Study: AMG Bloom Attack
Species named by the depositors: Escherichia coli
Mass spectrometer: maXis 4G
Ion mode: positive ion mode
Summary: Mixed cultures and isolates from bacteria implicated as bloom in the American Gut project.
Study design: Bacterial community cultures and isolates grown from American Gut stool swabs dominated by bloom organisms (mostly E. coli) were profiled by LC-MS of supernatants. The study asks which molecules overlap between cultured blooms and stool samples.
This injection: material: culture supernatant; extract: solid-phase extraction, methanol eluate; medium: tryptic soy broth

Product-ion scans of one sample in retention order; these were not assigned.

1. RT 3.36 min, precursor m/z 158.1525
```
[158.151 1000]
[139.114 116]
[137.056 50]
[132.043 89]
[130.063 70]
```

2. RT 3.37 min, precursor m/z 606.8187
```
[594.323 98]
[584.334 105]
[583.321 188]
[472.245 110]
[365.215 327]
[344.182 292]
[342.180 92]
[337.222 129]
[252.131 73]
[245.125 103]
[231.116 83]
[230.113 1000]
[227.103 172]
[217.132 257]
[183.148 112]
[182.116 70]
[155.081 155]
[154.120 181]
[137.079 77]
[136.075 643]
[120.080 112]
[86.095 74]
```

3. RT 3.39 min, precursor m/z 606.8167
```
[594.323 177]
[584.324 132]
[583.327 199]
[455.262 116]
[399.201 103]
[366.220 90]
[365.216 318]
[344.182 406]
[337.222 211]
[265.158 80]
[252.132 98]
[245.127 94]
[230.113 1000]
[227.099 87]
[217.133 120]
[183.148 165]
[182.117 120]
[155.078 199]
[154.119 186]
[136.075 596]
[120.079 81]
[86.095 142]
```

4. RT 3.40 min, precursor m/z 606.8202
```
[605.302 151]
[594.335 104]
[584.334 102]
[583.321 188]
[366.228 129]
[365.210 174]
[345.178 155]
[344.182 217]
[337.224 290]
[281.189 108]
[252.141 112]
[245.124 178]
[230.111 1000]
[229.155 203]
[217.130 188]
[215.139 112]
[200.141 110]
[183.150 125]
[154.121 198]
[137.080 104]
[136.076 321]
[116.070 145]
```

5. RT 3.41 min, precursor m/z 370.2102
```
[302.132 167]
[301.129 821]
[274.137 153]
[273.134 1000]
[230.159 92]
[229.155 754]
[211.142 117]
[206.054 294]
[188.043 73]
[183.148 235]
[179.064 43]
[178.061 425]
[160.048 102]
[86.096 113]
```

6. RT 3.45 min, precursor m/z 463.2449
```
[401.213 114]
[399.208 111]
[383.219 123]
[300.146 137]
[299.139 640]
[279.169 82]
[272.141 78]
[271.139 94]
[244.135 68]
[241.106 114]
[229.155 422]
[215.134 116]
[194.098 102]
[193.097 1000]
[183.144 94]
[155.081 96]
[132.101 134]
[126.104 73]
[120.080 538]
[107.051 111]
[86.107 75]
[86.094 100]
```

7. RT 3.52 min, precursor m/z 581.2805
```
[581.280 1000]
[556.339 52]
[532.742 68]
[532.251 173]
[531.745 296]
[482.734 64]
[396.187 51]
[395.698 55]
[393.191 65]
[365.218 49]
[298.134 62]
[249.117 88]
[245.118 79]
[244.092 63]
[233.098 75]
[229.154 106]
[217.035 49]
[166.075 49]
[148.068 64]
[144.081 52]
[130.067 60]
[95.084 51]
```

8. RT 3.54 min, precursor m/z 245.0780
```
[245.075 209]
[233.100 121]
[227.085 107]
[227.020 107]
[223.099 78]
[203.094 87]
[202.062 160]
[184.097 121]
[155.078 121]
[154.074 248]
[149.077 78]
[148.071 228]
[140.982 97]
[133.108 146]
[133.070 131]
[131.047 73]
[130.053 243]
[121.063 58]
[120.080 1000]
[119.073 112]
[98.051 78]
```

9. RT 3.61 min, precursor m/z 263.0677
```
[263.067 1000]
[258.012 117]
[253.086 112]
[250.126 144]
[241.118 139]
[237.100 108]
[229.165 144]
[221.167 90]
[219.091 229]
[212.946 121]
[209.114 139]
[206.089 121]
[204.061 108]
[190.018 144]
[189.149 152]
[166.086 94]
[149.033 166]
[135.095 103]
[121.085 108]
[120.040 108]
[107.046 99]
[107.026 112]
```

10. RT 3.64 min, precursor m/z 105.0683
```
[105.070 1000]
[79.052 197]
[77.037 130]
```

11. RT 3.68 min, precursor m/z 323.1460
```
[323.145 1000]
[317.100 36]
[301.096 37]
[298.128 33]
[294.135 33]
[278.828 56]
[276.135 136]
[251.125 39]
[211.140 32]
[210.122 43]
[205.041 72]
[197.124 35]
[154.943 45]
[149.068 40]
[146.056 37]
[140.006 68]
[138.055 95]
[130.046 31]
[126.055 33]
[116.075 68]
[99.111 43]
[84.960 37]
```

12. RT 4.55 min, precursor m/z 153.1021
```
[153.099 1000]
[139.072 186]
[136.095 59]
[135.091 403]
[134.053 100]
[123.088 104]
[122.083 118]
[110.058 100]
[109.068 86]
```

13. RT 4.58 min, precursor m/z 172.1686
```
[172.166 1000]
[154.158 71]
[150.013 74]
[148.934 46]
[131.002 83]
[114.879 77]
[112.986 80]
[97.029 62]
[84.079 89]
[83.934 96]
[83.084 170]
[78.998 65]
```

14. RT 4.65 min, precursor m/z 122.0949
```
[105.069 1000]
[83.056 66]
[79.046 62]
```

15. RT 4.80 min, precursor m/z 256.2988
```
[256.299 1000]
[236.108 115]
[233.896 82]
[229.045 78]
[203.174 89]
[197.126 171]
[185.023 67]
[182.095 63]
[175.125 63]
[139.099 100]
[137.093 63]
[131.103 112]
[128.161 59]
[128.057 86]
[127.841 78]
[123.083 67]
[119.005 86]
[85.099 56]
```

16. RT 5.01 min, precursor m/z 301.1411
```
[301.138 1000]
[289.106 96]
[279.036 76]
[278.021 42]
[277.065 70]
[268.021 110]
[261.126 51]
[261.077 67]
[260.154 53]
[246.931 62]
[245.089 62]
[231.072 39]
[210.071 53]
[197.127 126]
[182.057 79]
[178.009 98]
[170.993 84]
[167.136 65]
[156.067 42]
[144.079 96]
[115.056 62]
[86.097 81]
```

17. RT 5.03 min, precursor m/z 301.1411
```
[301.138 1000]
[299.081 122]
[286.761 105]
[283.041 61]
[282.071 76]
[258.094 70]
[255.119 85]
[245.080 169]
[241.018 58]
[233.259 105]
[228.828 67]
[213.037 76]
[202.049 79]
[188.068 64]
[168.984 102]
[164.071 93]
[133.097 99]
[129.104 85]
[123.092 90]
[92.047 85]
[84.960 82]
[84.081 93]
```

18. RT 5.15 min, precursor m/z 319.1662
```
[319.164 1000]
[297.133 86]
[293.717 124]
[259.031 94]
[257.038 77]
[215.013 103]
[203.001 116]
[202.891 129]
[194.100 150]
[188.090 142]
[185.045 94]
[184.986 77]
[171.098 94]
[157.137 116]
[137.059 99]
[132.065 90]
[116.062 150]
[107.961 73]
[106.047 112]
[88.075 163]
[84.956 86]
[80.946 94]
```

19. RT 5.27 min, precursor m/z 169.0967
```
[169.095 1000]
[162.977 140]
[157.069 182]
[152.086 80]
[142.994 114]
[137.026 121]
[136.050 121]
[124.072 87]
[114.111 83]
[114.092 87]
[102.969 64]
[102.052 106]
[86.093 91]
```

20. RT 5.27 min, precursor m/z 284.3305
```
[284.329 1000]
[265.246 64]
[263.077 132]
[242.947 60]
[242.006 135]
[240.150 86]
[237.999 68]
[223.106 71]
[221.866 79]
[218.006 64]
[214.126 105]
[211.159 102]
[190.850 68]
[171.117 71]
[166.089 117]
[163.149 124]
[134.027 56]
[133.074 113]
[128.108 109]
[123.120 68]
[85.100 71]
[84.958 105]
```

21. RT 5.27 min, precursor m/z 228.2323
```
[228.232 1000]
[214.148 104]
[214.019 60]
[211.106 196]
[203.812 79]
[186.902 52]
[184.111 41]
[184.024 82]
[183.117 84]
[181.094 352]
[163.118 49]
[161.967 63]
[156.035 71]
[155.117 101]
[149.107 104]
[131.081 68]
[127.973 52]
[108.043 60]
```

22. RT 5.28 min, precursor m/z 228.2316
```
[228.232 1000]
[218.007 43]
[215.128 45]
[211.922 48]
[211.110 106]
[210.154 45]
[204.962 61]
[204.118 57]
[186.139 61]
[185.161 55]
[182.977 50]
[181.099 310]
[168.980 61]
[165.005 54]
[161.963 54]
[161.121 63]
[153.098 70]
[147.109 50]
[136.101 41]
[109.100 47]
[98.093 66]
[86.095 106]
```

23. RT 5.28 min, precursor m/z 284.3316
```
[284.328 1000]
[267.104 59]
[257.169 98]
[257.038 122]
[242.120 133]
[238.078 125]
[227.113 86]
[225.035 86]
[216.106 86]
[205.193 71]
[186.037 106]
[181.152 90]
[176.870 149]
[169.198 188]
[158.051 98]
[156.891 75]
[156.034 67]
[155.183 86]
[128.108 110]
[115.949 98]
[97.102 125]
```

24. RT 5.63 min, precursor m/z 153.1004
```
[153.103 1000]
[141.068 78]
[135.085 46]
[123.090 147]
[112.086 52]
[110.056 40]
[107.045 60]
[79.055 83]
```

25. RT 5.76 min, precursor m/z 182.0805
```
[182.083 1000]
[169.065 114]
[165.078 55]
[164.069 118]
[158.996 132]
[155.116 227]
[153.977 136]
[153.094 123]
[138.102 159]
[126.966 82]
[122.081 105]
[114.012 55]
[113.036 95]
[112.048 77]
[111.080 91]
[107.082 86]
[102.063 132]
```

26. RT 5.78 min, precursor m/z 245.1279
```
[245.131 1000]
[243.117 92]
[240.980 64]
[227.167 47]
[225.091 75]
[221.152 186]
[218.143 54]
[216.204 119]
[210.091 85]
[203.136 115]
[186.093 105]
[185.006 159]
[169.098 61]
[153.064 81]
[131.047 92]
[124.087 136]
[120.079 573]
[112.050 105]
[109.070 64]
[98.049 75]
```

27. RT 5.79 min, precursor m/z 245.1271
```
[245.124 1000]
[226.959 136]
[224.151 104]
[217.132 164]
[211.143 100]
[203.137 111]
[199.075 86]
[184.067 100]
[183.091 121]
[181.101 86]
[158.066 121]
[157.110 71]
[154.075 132]
[148.090 89]
[147.029 107]
[140.071 79]
[139.087 75]
[130.051 75]
[120.078 114]
[110.071 71]
[98.063 171]
[84.078 107]
```

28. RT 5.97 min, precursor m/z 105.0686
```
[105.069 1000]
[93.020 130]
[79.052 115]
```

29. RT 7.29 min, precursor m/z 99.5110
```
[98.008 79]
[97.010 1000]
[88.023 158]
[88.003 350]
[78.998 95]
```

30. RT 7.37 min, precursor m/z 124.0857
```
[124.084 1000]
[116.968 69]
[106.073 36]
```

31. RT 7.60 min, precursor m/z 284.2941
```
[284.297 1000]
[279.909 101]
[267.118 74]
[261.898 86]
[261.874 171]
[259.900 97]
[247.101 86]
[243.237 105]
[243.156 136]
[243.132 101]
[233.112 82]
[230.869 86]
[228.894 82]
[210.872 82]
[164.933 70]
[153.011 109]
[150.057 82]
[138.046 132]
[103.095 74]
[98.094 105]
[85.100 187]
[83.086 101]
```

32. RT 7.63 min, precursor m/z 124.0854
```
[124.085 1000]
[115.960 43]
[106.085 84]
[84.054 56]
[81.027 62]
```

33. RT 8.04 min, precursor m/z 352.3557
```
[352.356 1000]
[315.162 63]
[310.265 56]
[285.300 30]
[284.279 44]
[249.011 37]
[222.142 30]
[175.911 35]
[100.071 77]
[88.071 44]
[83.072 68]
```

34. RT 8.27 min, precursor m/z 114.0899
```
[114.089 1000]
[100.005 103]
[99.008 130]
[79.049 91]
```

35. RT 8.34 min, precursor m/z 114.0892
```
[114.089 1000]
[102.944 121]
[85.060 53]
```

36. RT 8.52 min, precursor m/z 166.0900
```
[149.074 147]
[139.085 124]
[137.107 161]
[134.085 92]
[132.080 110]
[126.964 165]
[125.083 211]
[125.059 87]
[124.085 482]
[123.095 174]
[121.099 133]
[121.079 211]
[120.081 1000]
[120.054 92]
[91.052 101]
```

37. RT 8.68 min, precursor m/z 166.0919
```
[166.096 446]
[149.113 70]
[149.059 63]
[139.121 214]
[125.074 137]
[124.085 277]
[120.080 1000]
[107.050 70]
```

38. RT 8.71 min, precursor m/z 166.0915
```
[166.095 1000]
[147.941 55]
[139.125 128]
[127.044 52]
[125.089 48]
[125.066 79]
[124.085 559]
[120.082 445]
[84.045 103]
[83.052 52]
```

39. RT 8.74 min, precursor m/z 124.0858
```
[124.086 1000]
[83.061 58]
```

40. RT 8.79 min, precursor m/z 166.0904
```
[166.094 653]
[140.126 87]
[139.120 201]
[125.074 114]
[124.084 274]
[123.091 233]
[120.079 1000]
[109.079 142]
[107.058 119]
[105.050 123]
[103.052 87]
[94.066 100]
[83.048 105]
[80.947 173]
```

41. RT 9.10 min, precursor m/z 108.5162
```
[96.008 1000]
[80.049 907]
```

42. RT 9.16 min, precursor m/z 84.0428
```
[84.164 54]
[84.148 69]
[84.043 1000]
[83.739 69]
[83.057 104]
```

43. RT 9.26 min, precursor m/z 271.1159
```
[271.113 1000]
[269.264 126]
[269.202 110]
[257.158 39]
[255.249 39]
[254.249 265]
[230.141 68]
[225.075 84]
[211.151 87]
[189.073 74]
[183.149 188]
[157.071 81]
[153.016 58]
[135.042 52]
[110.073 78]
```

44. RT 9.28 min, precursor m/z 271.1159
```
[271.119 1000]
[269.274 172]
[253.152 70]
[253.128 97]
[230.986 97]
[230.147 79]
[229.107 62]
[228.118 101]
[213.004 154]
[211.146 185]
[211.101 101]
[207.114 88]
[205.060 93]
[189.014 88]
[175.140 101]
[167.065 97]
[134.041 93]
[101.050 97]
```

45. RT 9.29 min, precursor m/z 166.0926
```
[166.096 906]
[151.073 105]
[149.110 71]
[149.075 82]
[148.116 94]
[148.088 187]
[139.119 202]
[137.105 71]
[136.103 90]
[134.087 97]
[125.089 60]
[124.085 779]
[121.082 79]
[120.080 1000]
[107.086 94]
[102.036 112]
[95.058 116]
[83.060 127]
```

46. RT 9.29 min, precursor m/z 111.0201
```
[109.008 131]
[106.014 899]
[98.006 172]
[97.009 1000]
[87.999 222]
[83.059 91]
```

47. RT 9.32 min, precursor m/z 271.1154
```
[271.112 1000]
[254.248 151]
[251.197 84]
[211.146 53]
[192.064 93]
[191.074 169]
[117.058 71]
[85.097 93]
[84.044 107]
```

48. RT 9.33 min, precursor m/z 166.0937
```
[166.096 829]
[148.095 51]
[140.125 60]
[139.118 143]
[131.048 77]
[125.084 71]
[124.086 1000]
[123.064 80]
[122.083 120]
[120.079 406]
[104.062 63]
[95.057 74]
[85.033 60]
[84.041 57]
```

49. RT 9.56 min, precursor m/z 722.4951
```
[719.489 45]
[686.438 165]
[685.438 879]
[665.459 62]
[664.456 552]
[663.454 1000]
[608.398 97]
[607.390 347]
[552.343 61]
[551.327 135]
[497.279 41]
[496.271 276]
[495.265 503]
[440.211 93]
[439.205 264]
[384.151 50]
[383.141 125]
[328.096 48]
[327.080 281]
[252.040 40]
[251.047 205]
```

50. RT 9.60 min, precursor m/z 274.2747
```
[274.277 1000]
[256.262 84]
[255.255 56]
[230.244 91]
[222.077 80]
[133.095 84]
[106.085 101]
```

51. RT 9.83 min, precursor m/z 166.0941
```
[166.096 1000]
[148.081 75]
[139.120 106]
[137.110 93]
[133.080 130]
[127.067 65]
[126.076 155]
[125.082 93]
[124.086 913]
[122.060 68]
[121.079 130]
[120.079 758]
[95.058 118]
[93.079 75]
[91.063 134]
[83.058 124]
```

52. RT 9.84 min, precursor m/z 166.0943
```
[166.093 1000]
[149.084 332]
[149.062 314]
[148.086 106]
[147.091 53]
[139.122 288]
[133.074 133]
[126.077 115]
[125.082 283]
[125.070 296]
[124.087 783]
[121.084 128]
[120.080 677]
[119.074 124]
[103.052 274]
[84.042 133]
[83.059 97]
```

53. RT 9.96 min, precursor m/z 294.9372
```
[293.176 105]
[293.126 75]
[252.277 69]
[249.093 59]
[233.137 128]
[227.927 59]
[226.950 524]
[191.085 66]
[161.017 72]
[159.962 72]
[158.964 554]
[158.080 69]
[156.182 79]
[155.081 56]
[148.075 59]
[135.112 85]
[131.074 62]
[129.068 82]
[125.133 72]
[103.053 118]
[100.068 72]
[90.974 1000]
```

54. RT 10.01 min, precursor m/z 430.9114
```
[389.197 84]
[340.151 92]
[325.332 112]
[280.887 80]
[270.138 84]
[268.061 76]
[263.143 84]
[252.033 84]
[249.864 88]
[227.950 84]
[226.950 1000]
[216.116 92]
[200.929 76]
[194.131 96]
[162.901 157]
[159.968 84]
[158.963 385]
[146.096 100]
[139.996 92]
[119.085 92]
[90.975 522]
[86.097 72]
```

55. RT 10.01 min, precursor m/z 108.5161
```
[107.010 162]
[106.014 843]
[103.951 81]
[100.010 172]
[98.951 116]
[98.011 333]
[97.008 712]
[96.008 313]
[89.925 222]
[88.005 1000]
[83.996 61]
[78.996 146]
[76.932 106]
```

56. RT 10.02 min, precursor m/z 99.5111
```
[98.006 242]
[97.009 1000]
[88.002 416]
```

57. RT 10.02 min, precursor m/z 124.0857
```
[124.085 761]
[120.942 41]
[119.958 229]
[117.951 65]
[117.140 85]
[116.969 669]
[116.952 133]
[115.962 1000]
[103.938 82]
[102.955 184]
[101.947 171]
[97.026 109]
[92.947 75]
[89.940 85]
[84.958 393]
[83.055 85]
```

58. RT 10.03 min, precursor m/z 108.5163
```
[106.013 371]
[105.012 44]
[100.945 41]
[100.011 95]
[99.946 95]
[98.012 311]
[97.992 41]
[97.949 43]
[97.008 528]
[96.008 1000]
[88.004 472]
[87.898 49]
[87.088 41]
[87.003 967]
[86.080 68]
[86.005 103]
[85.005 44]
[77.996 131]
```

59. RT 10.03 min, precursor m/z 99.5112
```
[98.005 122]
[97.009 1000]
[89.001 107]
[88.003 342]
[87.002 58]
[78.998 53]
```

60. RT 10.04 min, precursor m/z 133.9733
```
[133.975 1000]
[131.041 84]
[129.940 75]
[128.927 69]
[123.952 87]
[118.955 60]
[117.996 123]
[116.967 81]
[115.963 765]
[114.955 99]
[110.071 54]
[109.999 78]
[109.949 84]
[102.968 72]
[102.941 135]
[99.986 69]
[94.942 63]
[92.947 295]
[88.998 102]
[84.955 78]
[76.928 99]
[74.936 265]
```
